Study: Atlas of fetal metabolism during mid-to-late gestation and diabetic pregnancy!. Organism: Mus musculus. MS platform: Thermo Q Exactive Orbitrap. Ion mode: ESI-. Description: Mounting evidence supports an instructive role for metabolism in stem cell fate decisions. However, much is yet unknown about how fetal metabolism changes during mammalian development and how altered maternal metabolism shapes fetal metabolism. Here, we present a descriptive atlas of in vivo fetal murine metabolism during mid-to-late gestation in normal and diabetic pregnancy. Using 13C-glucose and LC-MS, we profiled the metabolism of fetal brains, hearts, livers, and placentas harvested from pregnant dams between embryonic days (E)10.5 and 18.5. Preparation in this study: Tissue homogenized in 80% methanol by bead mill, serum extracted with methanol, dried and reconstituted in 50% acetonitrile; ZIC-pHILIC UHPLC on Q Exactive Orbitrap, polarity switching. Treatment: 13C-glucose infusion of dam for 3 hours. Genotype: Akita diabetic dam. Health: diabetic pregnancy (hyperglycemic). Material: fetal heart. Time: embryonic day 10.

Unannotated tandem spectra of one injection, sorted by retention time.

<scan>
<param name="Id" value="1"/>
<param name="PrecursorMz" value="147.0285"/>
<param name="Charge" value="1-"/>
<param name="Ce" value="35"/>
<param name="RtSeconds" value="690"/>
<m_z>85.028 87.007 125.103 147.028</m_z>
<intensity>66 100 32 94</intensity>
</scan>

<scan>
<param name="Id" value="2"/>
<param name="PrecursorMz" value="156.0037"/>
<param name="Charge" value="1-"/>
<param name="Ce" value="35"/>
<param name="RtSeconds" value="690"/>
<m_z>59.012 68.024 74.992 78.957 90.970 112.014 112.039</m_z>
<intensity>3 100 2 5 22 11 14</intensity>
</scan>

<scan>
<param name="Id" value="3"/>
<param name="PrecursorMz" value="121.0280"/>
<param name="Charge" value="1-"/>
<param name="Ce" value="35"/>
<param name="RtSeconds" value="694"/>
<m_z>83.101 93.033 94.991 108.020 121.028</m_z>
<intensity>1 13 7 2 100</intensity>
</scan>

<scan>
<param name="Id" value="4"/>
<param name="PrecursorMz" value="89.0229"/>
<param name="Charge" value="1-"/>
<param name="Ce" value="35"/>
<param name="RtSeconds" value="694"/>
<m_z>51.006 59.012 60.992 71.012 73.010 89.023</m_z>
<intensity>2 6 5 5 3 100</intensity>
</scan>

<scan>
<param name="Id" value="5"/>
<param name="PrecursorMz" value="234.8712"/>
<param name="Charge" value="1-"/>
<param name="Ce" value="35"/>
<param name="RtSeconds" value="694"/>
<m_z>57.942 78.958 96.968 99.080 147.044 156.893 178.098 182.140 190.012 198.903 216.860 216.914 220.146 234.871</m_z>
<intensity>2 2 2 2 10 8 4 2 2 2 3 9 57 100</intensity>
</scan>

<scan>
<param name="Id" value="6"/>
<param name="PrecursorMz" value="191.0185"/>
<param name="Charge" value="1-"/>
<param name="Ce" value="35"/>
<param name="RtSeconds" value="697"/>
<m_z>73.028 85.028 87.007 111.007 112.011 129.018 148.039 154.997 191.018</m_z>
<intensity>4 33 47 100 12 13 4 4 6</intensity>
</scan>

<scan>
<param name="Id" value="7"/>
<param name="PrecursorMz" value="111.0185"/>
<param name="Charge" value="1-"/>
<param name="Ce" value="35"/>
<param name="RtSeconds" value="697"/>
<m_z>50.816 55.644 68.024 72.617 74.632 94.494 111.019</m_z>
<intensity>10 11 100 11 14 14 90</intensity>
</scan>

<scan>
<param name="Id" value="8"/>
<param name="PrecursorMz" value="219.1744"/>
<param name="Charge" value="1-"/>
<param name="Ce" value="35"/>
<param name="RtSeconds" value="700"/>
<m_z>78.958 219.174</m_z>
<intensity>1 100</intensity>
</scan>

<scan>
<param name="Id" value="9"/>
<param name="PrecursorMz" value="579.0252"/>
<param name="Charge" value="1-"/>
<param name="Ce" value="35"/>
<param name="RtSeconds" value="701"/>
<m_z>78.958 96.968 111.019 138.979 158.924 174.979 176.935 192.989 211.000 236.980 254.990 272.957 280.022 290.967 305.017 323.028 384.983 402.994</m_z>
<intensity>94 36 74 4 100 3 4 8 6 3 23 28 3 9 17 19 23 29</intensity>
</scan>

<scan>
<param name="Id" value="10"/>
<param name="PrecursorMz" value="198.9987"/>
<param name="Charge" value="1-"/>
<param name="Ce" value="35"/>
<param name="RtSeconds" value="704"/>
<m_z>58.992 68.994 78.958 127.013 128.995 146.986 155.008 159.112 176.941 181.134</m_z>
<intensity>22 26 22 9 100 15 2 4 5 3</intensity>
</scan>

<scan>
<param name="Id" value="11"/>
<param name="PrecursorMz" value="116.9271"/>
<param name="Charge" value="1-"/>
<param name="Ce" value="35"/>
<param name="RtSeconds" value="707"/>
<m_z>60.992 72.968 73.028 99.924 100.924 116.927</m_z>
<intensity>2 1 3 17 1 100</intensity>
</scan>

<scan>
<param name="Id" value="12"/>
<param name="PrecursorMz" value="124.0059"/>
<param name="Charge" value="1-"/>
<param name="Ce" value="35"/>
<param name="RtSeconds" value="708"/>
<m_z>79.956 86.046 97.129 124.005</m_z>
<intensity>70 49 45 100</intensity>
</scan>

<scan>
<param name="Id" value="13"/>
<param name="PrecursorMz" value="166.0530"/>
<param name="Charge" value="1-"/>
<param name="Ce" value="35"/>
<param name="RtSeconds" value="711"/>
<m_z>68.994 79.956 80.964 94.028 122.023 122.966 140.977 166.053</m_z>
<intensity>12 34 3 1 9 3 1 100</intensity>
</scan>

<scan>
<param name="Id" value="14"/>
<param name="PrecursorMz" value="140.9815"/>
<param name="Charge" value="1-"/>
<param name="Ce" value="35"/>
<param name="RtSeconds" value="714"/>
<m_z>74.992 78.958 112.987 113.990 140.981</m_z>
<intensity>3 2 58 2 100</intensity>
</scan>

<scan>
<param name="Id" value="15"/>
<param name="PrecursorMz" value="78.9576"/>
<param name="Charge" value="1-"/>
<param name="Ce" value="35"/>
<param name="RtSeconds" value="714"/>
<m_z>60.992 78.958</m_z>
<intensity>1 100</intensity>
</scan>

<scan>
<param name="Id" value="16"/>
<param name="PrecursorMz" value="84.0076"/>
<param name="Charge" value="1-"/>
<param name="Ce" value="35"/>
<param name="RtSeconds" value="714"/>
<m_z>60.130 64.351 70.298</m_z>
<intensity>78 100 93</intensity>
</scan>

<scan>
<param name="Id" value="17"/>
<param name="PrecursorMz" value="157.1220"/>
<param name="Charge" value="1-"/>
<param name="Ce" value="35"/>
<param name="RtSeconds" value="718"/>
<m_z>50.899 78.958 90.970 113.060 116.927 138.909 157.122</m_z>
<intensity>2 19 70 12 8 6 100</intensity>
</scan>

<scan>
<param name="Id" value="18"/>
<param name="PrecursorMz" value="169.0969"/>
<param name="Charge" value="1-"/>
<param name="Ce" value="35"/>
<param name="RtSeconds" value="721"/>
<m_z>78.958 125.096 142.122 169.097</m_z>
<intensity>11 42 18 100</intensity>
</scan>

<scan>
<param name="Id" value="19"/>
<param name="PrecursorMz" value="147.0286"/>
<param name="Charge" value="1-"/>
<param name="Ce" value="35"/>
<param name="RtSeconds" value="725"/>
<m_z>85.028 87.007 147.028</m_z>
<intensity>63 100 99</intensity>
</scan>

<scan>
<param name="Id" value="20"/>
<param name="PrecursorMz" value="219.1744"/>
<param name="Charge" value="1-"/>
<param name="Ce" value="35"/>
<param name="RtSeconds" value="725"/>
<m_z>78.958 131.012 219.174</m_z>
<intensity>1 1 100</intensity>
</scan>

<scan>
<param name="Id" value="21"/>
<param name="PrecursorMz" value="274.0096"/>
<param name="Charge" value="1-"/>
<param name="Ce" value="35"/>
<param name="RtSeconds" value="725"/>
<m_z>52.438 63.255 89.116 91.242 98.857 185.507 230.019</m_z>
<intensity>48 57 56 100 59 53 62</intensity>
</scan>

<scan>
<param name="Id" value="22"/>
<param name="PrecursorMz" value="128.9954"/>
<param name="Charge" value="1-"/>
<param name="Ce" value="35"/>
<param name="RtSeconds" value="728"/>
<m_z>58.992 59.013 68.912 68.994 69.941 71.022 85.028 128.995</m_z>
<intensity>77 3 3 78 3 3 15 100</intensity>
</scan>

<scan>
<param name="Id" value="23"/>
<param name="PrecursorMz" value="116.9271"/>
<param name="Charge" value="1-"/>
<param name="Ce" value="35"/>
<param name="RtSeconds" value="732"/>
<m_z>60.992 72.968 73.028 99.924 100.924 116.927</m_z>
<intensity>2 1 3 18 1 100</intensity>
</scan>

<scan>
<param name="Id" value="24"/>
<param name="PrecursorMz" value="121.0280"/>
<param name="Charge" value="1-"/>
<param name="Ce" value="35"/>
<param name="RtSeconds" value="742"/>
<m_z>69.013 93.033 94.991 108.020 121.028</m_z>
<intensity>1 11 8 2 100</intensity>
</scan>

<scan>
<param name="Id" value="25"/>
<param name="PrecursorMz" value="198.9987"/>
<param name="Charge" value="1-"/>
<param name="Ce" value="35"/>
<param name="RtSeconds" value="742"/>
<m_z>58.992 67.017 68.994 78.958 111.007 128.995 143.081 146.986 154.997 180.943</m_z>
<intensity>22 27 29 10 32 100 3 15 6 3</intensity>
</scan>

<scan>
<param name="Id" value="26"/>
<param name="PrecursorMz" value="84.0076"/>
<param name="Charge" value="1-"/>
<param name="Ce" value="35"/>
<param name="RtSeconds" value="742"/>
<m_z>63.406 70.711 72.514</m_z>
<intensity>97 96 100</intensity>
</scan>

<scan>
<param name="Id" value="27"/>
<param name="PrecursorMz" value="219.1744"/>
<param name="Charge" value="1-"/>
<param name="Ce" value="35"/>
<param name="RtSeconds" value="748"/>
<m_z>69.033 78.958 87.044 99.970 113.023 131.012 145.097 145.976 157.013 215.034 219.174</m_z>
<intensity>1 1 1 1 1 5 1 1 4 2 100</intensity>
</scan>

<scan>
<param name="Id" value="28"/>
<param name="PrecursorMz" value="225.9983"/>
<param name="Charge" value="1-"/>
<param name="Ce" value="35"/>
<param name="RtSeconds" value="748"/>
<m_z>66.033 94.028 110.023 138.018 154.014 182.008 225.997</m_z>
<intensity>2 74 15 60 18 100 2</intensity>
</scan>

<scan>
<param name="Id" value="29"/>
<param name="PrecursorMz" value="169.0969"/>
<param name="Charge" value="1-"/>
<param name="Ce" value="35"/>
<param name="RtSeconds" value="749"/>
<m_z>71.012 97.970 120.898 125.096 138.012 169.097</m_z>
<intensity>6 5 5 10 5 100</intensity>
</scan>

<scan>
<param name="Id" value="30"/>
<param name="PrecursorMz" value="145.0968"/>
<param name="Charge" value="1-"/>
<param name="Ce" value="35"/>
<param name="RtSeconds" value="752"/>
<m_z>56.994 83.049 100.924 101.059 102.033 145.097</m_z>
<intensity>2 1 1 1 1 100</intensity>
</scan>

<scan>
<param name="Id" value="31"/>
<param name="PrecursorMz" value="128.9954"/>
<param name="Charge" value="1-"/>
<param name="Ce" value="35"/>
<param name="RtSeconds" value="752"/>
<m_z>58.992 68.994 85.028 86.009 96.127 112.887 128.995</m_z>
<intensity>76 73 13 5 3 3 100</intensity>
</scan>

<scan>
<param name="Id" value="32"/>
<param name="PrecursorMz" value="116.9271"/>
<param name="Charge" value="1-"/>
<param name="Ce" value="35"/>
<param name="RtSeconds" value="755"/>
<m_z>59.012 60.992 72.968 73.028 88.978 99.007 99.898 99.924 116.927</m_z>
<intensity>1 5 2 8 1 1 1 18 100</intensity>
</scan>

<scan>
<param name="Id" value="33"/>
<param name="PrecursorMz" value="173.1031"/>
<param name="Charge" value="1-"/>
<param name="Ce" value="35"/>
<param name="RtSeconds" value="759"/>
<m_z>131.081 132.085 154.959 156.077 173.103</m_z>
<intensity>100 3 3 4 5</intensity>
</scan>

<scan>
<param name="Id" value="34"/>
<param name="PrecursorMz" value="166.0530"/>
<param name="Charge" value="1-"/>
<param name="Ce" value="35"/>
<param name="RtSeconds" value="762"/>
<m_z>68.994 78.958 79.956 80.964 122.023 122.965 140.976 166.053</m_z>
<intensity>15 1 37 3 1 5 1 100</intensity>
</scan>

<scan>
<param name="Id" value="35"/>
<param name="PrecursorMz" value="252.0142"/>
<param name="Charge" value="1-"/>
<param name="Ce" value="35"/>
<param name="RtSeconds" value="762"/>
<m_z>80.021 120.044 121.028 136.039 164.034 208.024 233.990</m_z>
<intensity>3 42 7 4 100 7 4</intensity>
</scan>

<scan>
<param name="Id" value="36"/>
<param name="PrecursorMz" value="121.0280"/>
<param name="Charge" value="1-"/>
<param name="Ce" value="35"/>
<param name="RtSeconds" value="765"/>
<m_z>93.033 94.991 108.020 121.028</m_z>
<intensity>13 9 2 100</intensity>
</scan>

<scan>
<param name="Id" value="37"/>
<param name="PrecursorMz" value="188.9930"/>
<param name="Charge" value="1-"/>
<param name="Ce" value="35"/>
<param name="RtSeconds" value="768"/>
<m_z>68.980 85.028 87.007 103.029 111.007 112.003 112.011 129.018 160.895 164.937</m_z>
<intensity>6 35 60 17 100 9 12 14 7 8</intensity>
</scan>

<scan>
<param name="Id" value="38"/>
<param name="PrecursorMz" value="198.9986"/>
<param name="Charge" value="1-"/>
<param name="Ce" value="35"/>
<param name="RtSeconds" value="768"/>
<m_z>58.992 65.997 67.018 67.029 68.994 78.958 111.007 111.019 128.995 146.986 153.006 155.009 157.077 180.942 180.956 181.972</m_z>
<intensity>24 3 5 28 26 8 8 19 100 16 6 7 3 3 3 14</intensity>
</scan>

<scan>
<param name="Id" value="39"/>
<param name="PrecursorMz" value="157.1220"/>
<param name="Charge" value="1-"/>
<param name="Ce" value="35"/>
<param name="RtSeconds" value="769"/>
<m_z>78.957 90.970 113.059 116.927 138.910 157.122</m_z>
<intensity>8 44 9 4 3 100</intensity>
</scan>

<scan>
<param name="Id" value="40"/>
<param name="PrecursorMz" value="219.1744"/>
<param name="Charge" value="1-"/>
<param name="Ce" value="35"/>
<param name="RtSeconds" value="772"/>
<m_z>131.012 157.013 219.174</m_z>
<intensity>4 2 100</intensity>
</scan>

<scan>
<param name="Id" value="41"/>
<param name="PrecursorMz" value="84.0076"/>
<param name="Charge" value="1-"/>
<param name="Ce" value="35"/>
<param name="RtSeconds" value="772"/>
<m_z>50.466 50.667 53.447 58.045 70.569 71.782 74.170 75.620</m_z>
<intensity>77 75 74 84 87 100 100 96</intensity>
</scan>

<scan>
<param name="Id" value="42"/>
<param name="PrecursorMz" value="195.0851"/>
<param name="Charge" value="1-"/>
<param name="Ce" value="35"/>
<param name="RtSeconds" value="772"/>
<m_z>78.957 96.968 131.081 148.048 176.894 178.058 179.062 195.085</m_z>
<intensity>7 28 2 5 4 100 3 2</intensity>
</scan>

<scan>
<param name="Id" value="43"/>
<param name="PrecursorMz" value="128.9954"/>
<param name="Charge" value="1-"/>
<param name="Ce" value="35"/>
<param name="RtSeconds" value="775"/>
<m_z>57.033 58.992 68.994 85.028 86.009 92.080 111.044 128.995</m_z>
<intensity>3 78 63 12 5 3 4 100</intensity>
</scan>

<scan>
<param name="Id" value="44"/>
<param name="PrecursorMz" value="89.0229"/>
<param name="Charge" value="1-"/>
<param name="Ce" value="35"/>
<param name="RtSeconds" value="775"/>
<m_z>71.012 73.010 81.007 89.023</m_z>
<intensity>4 3 2 100</intensity>
</scan>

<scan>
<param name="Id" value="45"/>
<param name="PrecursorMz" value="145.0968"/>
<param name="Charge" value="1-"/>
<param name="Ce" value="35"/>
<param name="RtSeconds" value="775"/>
<m_z>56.994 60.992 74.963 76.064 83.049 100.925 101.060 101.922 102.055 145.097</m_z>
<intensity>33 5 4 3 9 14 12 4 5 100</intensity>
</scan>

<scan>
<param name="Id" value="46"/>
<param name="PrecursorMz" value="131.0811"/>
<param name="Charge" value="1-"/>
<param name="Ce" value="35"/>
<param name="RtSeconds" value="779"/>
<m_z>69.969 80.994 87.005 87.044 92.994 131.081</m_z>
<intensity>3 4 6 17 3 100</intensity>
</scan>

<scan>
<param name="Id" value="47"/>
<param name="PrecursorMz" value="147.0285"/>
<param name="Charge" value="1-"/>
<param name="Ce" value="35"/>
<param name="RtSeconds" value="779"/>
<m_z>66.003 68.994 73.012 85.028 147.028</m_z>
<intensity>29 32 33 49 100</intensity>
</scan>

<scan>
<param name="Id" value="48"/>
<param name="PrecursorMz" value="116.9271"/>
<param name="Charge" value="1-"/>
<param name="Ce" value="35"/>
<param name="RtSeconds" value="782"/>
<m_z>59.012 60.992 71.049 72.968 73.028 99.007 99.924 100.924 116.927</m_z>
<intensity>1 4 1 2 18 2 18 1 100</intensity>
</scan>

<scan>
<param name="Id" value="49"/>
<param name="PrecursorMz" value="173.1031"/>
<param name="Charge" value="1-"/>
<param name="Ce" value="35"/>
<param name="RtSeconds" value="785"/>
<m_z>131.081 132.085 156.077 173.103</m_z>
<intensity>100 4 4 5</intensity>
</scan>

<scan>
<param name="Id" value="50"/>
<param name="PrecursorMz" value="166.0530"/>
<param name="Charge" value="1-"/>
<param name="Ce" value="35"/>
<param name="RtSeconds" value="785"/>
<m_z>68.994 78.958 79.956 80.964 122.965 166.053</m_z>
<intensity>12 1 35 2 4 100</intensity>
</scan>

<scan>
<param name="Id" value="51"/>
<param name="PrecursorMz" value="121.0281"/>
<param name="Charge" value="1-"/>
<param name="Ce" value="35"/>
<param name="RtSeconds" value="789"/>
<m_z>50.912 93.033 94.992 108.020 121.028</m_z>
<intensity>1 12 13 3 100</intensity>
</scan>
